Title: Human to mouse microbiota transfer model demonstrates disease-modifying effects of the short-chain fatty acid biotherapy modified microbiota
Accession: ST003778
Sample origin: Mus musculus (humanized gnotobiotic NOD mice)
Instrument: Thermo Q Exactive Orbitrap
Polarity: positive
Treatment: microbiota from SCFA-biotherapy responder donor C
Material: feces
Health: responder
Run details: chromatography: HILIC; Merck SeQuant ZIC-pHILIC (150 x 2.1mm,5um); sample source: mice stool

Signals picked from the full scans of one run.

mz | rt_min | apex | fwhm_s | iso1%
97.9915 | 22.49 | 4.3e6 | 16 | -
378.1763 | 22.49 | 2.5e6 | 41 | 21
97.9915 | 22.59 | 4.1e6 | 14 | -
90.0915 | 23.10 | 9.6e5 | 40 | 6
250.1292 | 23.12 | 1.4e6 | 41 | -
204.1348 | 23.23 | 1.8e6 | 72 | 11
175.1037 | 23.42 | 1.3e6 | 14 | -
146.1291 | 23.44 | 1.2e6 | 32 | -
97.9915 | 23.48 | 5.0e6 | 222 | -
176.1162 | 23.48 | 1.8e6 | 22 | -
386.2072 | 23.48 | 1.2e6 | 17 | -
219.1091 | 23.48 | 1.2e6 | 21 | 9
175.0911 | 23.53 | 1.3e6 | 7 | -
174.1243 | 23.55 | 2.5e6 | 37 | -
232.1297 | 23.55 | 2.1e6 | 64 | 12
175.1355 | 23.56 | 1.2e6 | 21 | -
115.0868 | 23.95 | 5.1e6 | 30 | -
215.0935 | 23.96 | 1.0e6 | 87 | -
218.1140 | 24.19 | 2.5e6 | 60 | -
278.1354 | 24.24 | 9.4e5 | 33 | 16
202.1192 | 24.62 | 1.7e6 | 74 | -
244.1410 | 25.33 | 1.3e6 | 78 | -
212.0872 | 26.18 | 1.0e6 | 11 | -
172.1086 | 26.45 | 1.3e6 | 77 | -
97.9915 | 26.61 | 4.5e6 | 36 | -
212.0873 | 26.89 | 1.0e6 | 9 | -
214.1303 | 27.05 | 1.2e6 | 36 | -
234.0776 | 27.06 | 4.2e6 | 100 | 9
317.1727 | 27.09 | 3.3e6 | 7 | 19
161.0968 | 27.09 | 2.2e6 | 11 | 15
312.2174 | 27.09 | 1.4e6 | 10 | 20
256.1547 | 27.09 | 9.4e5 | 9 | 12
165.0551 | 27.11 | 3.1e6 | 9 | 10
183.0658 | 27.11 | 2.4e6 | 10 | 11
196.9550 | 27.11 | 1.7e6 | 7 | -
221.1177 | 27.11 | 1.6e6 | 9 | 13
294.2067 | 27.11 | 1.6e6 | 10 | 21
277.1803 | 27.11 | 1.5e6 | 9 | 19
104.0707 | 27.11 | 1.3e6 | 22 | -
203.1074 | 27.11 | 1.2e6 | 10 | 17
296.2225 | 27.12 | 1.4e6 | 9 | 17
102.0915 | 27.14 | 1.7e6 | 12 | -
274.9323 | 27.14 | 1.1e6 | 8 | -
171.1133 | 27.17 | 2.7e6 | 230 | 10
349.2652 | 27.23 | 1.2e6 | 23 | -
194.1182 | 27.32 | 2.2e6 | 40 | -
462.3510 | 27.36 | 1.0e6 | 22 | -
234.1855 | 27.40 | 1.3e6 | 32 | -
100.0758 | 27.40 | 1.0e6 | 39 | -
199.1699 | 27.40 | 9.8e5 | 29 | -
275.1758 | 27.40 | 9.6e5 | 24 | -
278.2131 | 27.43 | 3.3e6 | 22 | -
343.1542 | 27.43 | 2.7e6 | 18 | -
240.1320 | 27.43 | 1.8e6 | 21 | -
164.0792 | 27.43 | 1.2e6 | 23 | -
295.2383 | 27.43 | 1.1e6 | 9 | -
158.1543 | 27.45 | 4.6e6 | 24 | 14
400.2445 | 27.45 | 4.2e6 | 29 | 24
279.1593 | 27.45 | 3.3e6 | 27 | -
360.1813 | 27.45 | 2.8e6 | 22 | -
475.3255 | 27.45 | 2.0e6 | 30 | -
172.1700 | 27.45 | 2.0e6 | 22 | -
238.1808 | 27.45 | 1.6e6 | 20 | -
215.1757 | 27.45 | 1.2e6 | 29 | -
340.3165 | 27.45 | 1.1e6 | 9 | -
497.3382 | 27.46 | 4.4e6 | 27 | 36
177.0551 | 27.46 | 3.4e6 | 22 | 21
209.1652 | 27.46 | 1.6e6 | 27 | -
304.2487 | 27.46 | 1.3e6 | 19 | -
212.1649 | 27.46 | 1.2e6 | 19 | -
155.1182 | 27.46 | 1.2e6 | 25 | -
149.0237 | 27.48 | 4.4e6 | 39 | 12
144.1386 | 27.48 | 3.4e6 | 24 | -
453.2781 | 27.48 | 1.9e6 | 26 | -
393.3123 | 27.48 | 1.5e6 | 18 | -
254.1754 | 27.48 | 1.1e6 | 18 | -
365.2072 | 27.48 | 1.0e6 | 25 | -
253.1798 | 27.48 | 9.8e5 | 14 | -
228.1962 | 27.49 | 4.8e6 | 22 | -
223.0971 | 27.49 | 3.9e6 | 26 | 12
222.1493 | 27.49 | 3.5e6 | 19 | 17
227.6775 | 27.49 | 2.3e6 | 31 | -
217.1077 | 27.49 | 1.9e6 | 37 | -
207.1595 | 27.49 | 1.3e6 | 31 | -
272.2590 | 27.49 | 1.2e6 | 18 | -
456.3530 | 27.49 | 1.2e6 | 17 | -
85.0640 | 27.49 | 1.2e6 | 33 | -
197.1291 | 27.49 | 1.1e6 | 17 | -
701.4942 | 27.51 | 2.7e6 | 25 | 47
383.2177 | 27.51 | 2.6e6 | 34 | 34
228.2325 | 27.51 | 1.9e6 | 21 | -
171.1496 | 27.51 | 1.1e6 | 29 | -
172.1336 | 27.52 | 2.5e6 | 33 | -
114.0915 | 27.52 | 2.0e6 | 30 | -
253.1917 | 27.52 | 1.4e6 | 22 | -
343.2953 | 27.52 | 1.4e6 | 23 | -
243.2069 | 27.52 | 1.2e6 | 19 | -
248.1648 | 27.52 | 1.2e6 | 17 | -
234.1340 | 27.52 | 1.1e6 | 26 | -
227.1993 | 27.52 | 1.0e6 | 24 | -
213.1782 | 27.52 | 9.7e5 | 21 | -
220.1336 | 27.54 | 2.0e6 | 25 | -
192.1389 | 27.54 | 1.6e6 | 23 | -
238.1446 | 27.54 | 1.4e6 | 28 | -
256.1548 | 27.54 | 1.2e6 | 19 | -
316.1891 | 27.55 | 1.3e6 | 21 | -
453.2916 | 27.55 | 1.1e6 | 31 | -
698.5443 | 27.60 | 9.3e5 | 19 | -
225.1966 | 27.62 | 2.9e6 | 23 | -
405.1994 | 27.62 | 1.0e6 | 30 | -
123.0555 | 27.63 | 1.4e6 | 60 | -
342.2660 | 27.63 | 9.3e5 | 27 | -
340.2043 | 27.65 | 1.1e6 | 31 | -
340.1779 | 27.65 | 1.1e6 | 7 | -
180.1025 | 27.66 | 1.2e6 | 29 | -
331.7560 | 27.68 | 1.2e6 | 23 | -
198.0049 | 27.85 | 1.2e6 | 15 | -
112.0871 | 28.22 | 1.3e6 | 81 | -
340.3159 | 28.32 | 1.3e6 | 31 | -
331.2546 | 28.34 | 2.7e6 | 90 | 48
340.3282 | 28.34 | 1.6e6 | 7 | 39
340.2039 | 28.36 | 1.3e6 | 30 | -
340.1917 | 28.37 | 1.4e6 | 19 | -
277.2300 | 28.39 | 2.2e6 | 91 | -
340.2943 | 28.42 | 1.5e6 | 35 | -
343.3070 | 28.42 | 1.1e6 | 27 | -
340.3030 | 28.43 | 2.6e6 | 31 | 43
351.2507 | 28.46 | 4.2e6 | 37 | 48
697.5414 | 28.46 | 4.1e6 | 41 | -
701.4944 | 28.46 | 3.4e6 | 32 | 38
340.2264 | 28.46 | 2.2e6 | 21 | -
475.3255 | 28.48 | 2.0e6 | 32 | -
151.0329 | 29.30 | 1.7e6 | 20 | 9
